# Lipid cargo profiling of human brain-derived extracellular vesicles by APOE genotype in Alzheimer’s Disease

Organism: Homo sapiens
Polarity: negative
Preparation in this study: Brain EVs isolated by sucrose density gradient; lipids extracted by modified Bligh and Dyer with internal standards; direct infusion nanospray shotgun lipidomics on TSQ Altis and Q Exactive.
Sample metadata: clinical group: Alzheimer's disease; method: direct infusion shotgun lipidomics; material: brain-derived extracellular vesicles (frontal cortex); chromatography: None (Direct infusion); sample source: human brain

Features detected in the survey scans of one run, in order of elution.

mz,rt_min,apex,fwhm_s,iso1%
773.555,0.03,8.6e4,4,-
653.303,0.03,8.3e4,3,-
799.531,0.03,8.1e4,7,-
870.661,0.03,5.9e4,2,-
872.567,0.04,6.1e4,4,-
584.953,0.05,7.4e4,4,-
854.557,0.05,7.0e4,3,-
851.529,0.06,8.5e4,16,-
724.530,0.07,8.5e4,7,-
828.540,0.07,6.8e4,5,-
925.928,0.08,6.7e4,4,-
769.519,0.09,8.5e4,11,-
868.536,0.09,8.5e4,12,-
856.501,0.09,8.1e4,6,-
724.503,0.09,8.6e4,4,73
626.952,0.09,8.6e4,5,-
835.648,0.09,7.9e4,7,-
854.937,0.09,7.8e4,7,-
674.369,0.09,7.2e4,5,-
992.925,0.09,7.1e4,5,-
881.502,0.09,6.8e4,5,-
745.523,0.09,6.2e4,6,-
828.579,0.10,6.9e4,4,-
740.539,0.10,6.6e4,4,-
838.525,0.11,8.3e4,5,-
638.369,0.11,8.2e4,4,-
643.556,0.11,7.3e4,10,-
566.443,0.11,7.0e4,5,-
731.488,0.11,6.9e4,8,-
891.690,0.12,8.4e4,6,-
756.519,0.12,8.3e4,6,-
752.534,0.12,6.5e4,6,-
804.517,0.12,5.9e4,3,-
886.511,0.14,8.1e4,3,-
823.533,0.14,8.1e4,5,-
874.675,0.15,7.1e4,7,-
740.524,0.15,6.8e4,13,-
847.628,0.16,8.5e4,11,-
870.660,0.16,7.3e4,6,-
654.949,0.17,8.5e4,10,-
875.931,0.17,8.2e4,3,-
727.475,0.17,7.8e4,5,-
867.523,0.17,7.2e4,10,-
925.927,0.17,6.8e4,4,-
724.502,0.17,5.8e4,4,-
647.467,0.17,5.5e4,3,-
806.571,0.18,7.5e4,7,-
781.573,0.21,8.5e4,4,-
870.515,0.23,7.9e4,16,-
622.373,0.23,7.5e4,9,-
601.324,0.23,6.5e4,4,-
851.660,0.23,6.0e4,6,-
821.519,0.23,8.1e4,5,-
653.493,0.23,7.8e4,4,-
736.406,0.23,7.8e4,7,-
856.500,0.23,6.7e4,5,-
884.571,0.23,6.5e4,5,-
852.539,0.23,5.8e4,8,-
602.177,0.24,7.7e4,11,-
954.930,0.24,7.4e4,7,-
668.379,0.26,8.0e4,16,-
654.949,0.26,7.6e4,5,-
699.981,0.26,6.9e4,4,-
638.368,0.27,6.5e4,7,-
920.927,0.28,7.3e4,7,-
960.937,0.28,7.1e4,15,-
626.952,0.28,6.2e4,6,-
779.521,0.29,7.2e4,6,-
943.808,0.29,7.1e4,5,-
621.357,0.30,7.2e4,16,-
992.925,0.30,7.2e4,4,-
891.607,0.32,8.4e4,6,-
739.005,0.32,7.9e4,8,-
854.556,0.32,6.1e4,5,-
872.532,0.35,8.2e4,19,-
870.624,0.36,8.6e4,34,-
653.493,0.36,7.9e4,19,-
887.659,0.36,7.1e4,4,-
660.237,0.36,6.3e4,3,-
868.536,0.36,8.1e4,12,-
652.384,0.36,7.3e4,7,-
808.668,0.36,6.5e4,5,-
856.645,0.37,7.9e4,14,-
725.514,0.37,7.6e4,13,-
811.570,0.37,7.5e4,9,-
745.523,0.37,7.2e4,10,-
566.443,0.37,6.7e4,6,-
772.523,0.38,8.7e4,5,-
831.526,0.38,8.3e4,6,-
968.945,0.38,7.5e4,4,-
724.530,0.38,7.5e4,5,-
622.337,0.38,6.0e4,4,-
668.379,0.40,8.1e4,3,-
650.368,0.40,8.0e4,10,-
865.506,0.40,6.6e4,6,-
779.563,0.41,8.5e4,15,-
781.574,0.42,8.7e4,5,-
694.958,0.42,7.0e4,10,-
758.507,0.42,6.8e4,5,-
867.523,0.42,6.2e4,9,-
842.552,0.43,7.8e4,6,-
891.607,0.43,7.3e4,5,-
753.545,0.43,6.8e4,3,-
682.509,0.43,6.7e4,6,-
648.353,0.43,5.8e4,6,-
775.937,0.43,7.0e4,4,117
835.569,0.43,6.1e4,6,-
621.445,0.45,8.4e4,6,-
737.997,0.45,8.2e4,9,-
624.353,0.45,8.1e4,5,-
627.533,0.45,7.8e4,16,-
660.555,0.45,7.0e4,8,-
664.348,0.45,6.8e4,9,-
622.373,0.45,6.4e4,9,-
785.518,0.45,6.3e4,6,-
676.384,0.45,5.6e4,5,-
674.368,0.46,8.7e4,12,-
742.334,0.46,8.6e4,26,-
731.488,0.46,8.4e4,19,-
652.384,0.46,7.8e4,8,-
686.605,0.46,7.5e4,3,-
576.955,0.47,8.5e4,4,-
749.514,0.47,6.7e4,8,-
804.516,0.47,6.3e4,8,-
906.660,0.47,5.7e4,6,-
916.523,0.47,5.6e4,4,-
582.438,0.48,7.3e4,3,-
678.364,0.48,6.8e4,5,-
723.982,0.49,8.2e4,6,-
650.368,0.49,7.6e4,12,-
709.945,0.49,7.3e4,6,-
817.506,0.49,6.5e4,6,-
678.400,0.49,6.4e4,5,-
581.329,0.51,5.7e4,3,-
704.379,0.53,5.4e4,5,-
841.538,0.55,5.8e4,7,-
793.505,0.56,5.0e4,5,-
823.567,0.57,6.4e4,5,-
811.570,0.57,8.1e4,3,-
765.553,0.57,7.7e4,13,-
571.498,0.57,7.0e4,6,-
858.551,0.57,6.6e4,7,-
622.337,0.58,6.2e4,9,-
850.667,0.59,8.5e4,8,-
638.369,0.59,7.8e4,16,-
779.562,0.59,7.2e4,5,-
724.502,0.59,6.9e4,7,-
930.672,0.59,6.8e4,5,-
872.568,0.60,7.8e4,9,-
736.406,0.60,7.6e4,17,-
729.528,0.61,7.6e4,8,-
792.938,0.61,7.5e4,7,-
711.627,0.61,6.9e4,5,-
620.358,0.62,8.3e4,4,-
731.488,0.62,7.3e4,5,-
830.593,0.62,7.1e4,5,-
654.364,0.62,7.0e4,5,-
627.561,0.62,6.0e4,8,-
726.481,0.63,7.4e4,8,-
968.945,0.63,6.9e4,10,-
823.566,0.64,8.7e4,5,-
727.475,0.64,8.4e4,5,-
826.560,0.64,7.7e4,4,-
906.660,0.64,6.1e4,4,-
799.567,0.65,7.9e4,17,-
624.353,0.65,6.0e4,8,-
870.515,0.68,7.2e4,5,-
737.511,0.69,8.2e4,13,-
709.945,0.69,7.5e4,3,-
715.509,0.69,6.9e4,7,-
591.404,0.71,7.5e4,7,-
801.512,0.71,6.5e4,14,-
711.627,0.72,7.0e4,6,-
676.384,0.73,6.6e4,4,-
783.537,0.74,8.6e4,3,-
788.583,0.74,8.3e4,8,-
709.443,0.74,7.2e4,5,-
761.554,0.75,8.3e4,3,-
660.555,0.75,7.0e4,4,-
835.569,0.76,8.5e4,18,-
729.528,0.76,8.5e4,7,-
765.527,0.76,7.3e4,6,-
758.507,0.76,7.3e4,6,-
806.571,0.76,7.0e4,7,-
659.243,0.76,6.7e4,5,-
754.517,0.77,8.5e4,19,-
664.348,0.77,7.7e4,6,-
896.493,0.77,7.1e4,13,-
736.406,0.77,8.5e4,9,-
674.368,0.77,8.2e4,11,-
886.510,0.77,7.3e4,3,-
698.605,0.79,7.2e4,15,-
823.533,0.81,8.7e4,4,-
686.605,0.81,8.6e4,8,-
841.538,0.82,8.1e4,10,-
854.556,0.82,6.8e4,15,-
916.521,0.83,8.5e4,18,-
852.644,0.83,7.4e4,4,-
930.672,0.83,7.2e4,4,-
587.319,0.83,6.8e4,10,-
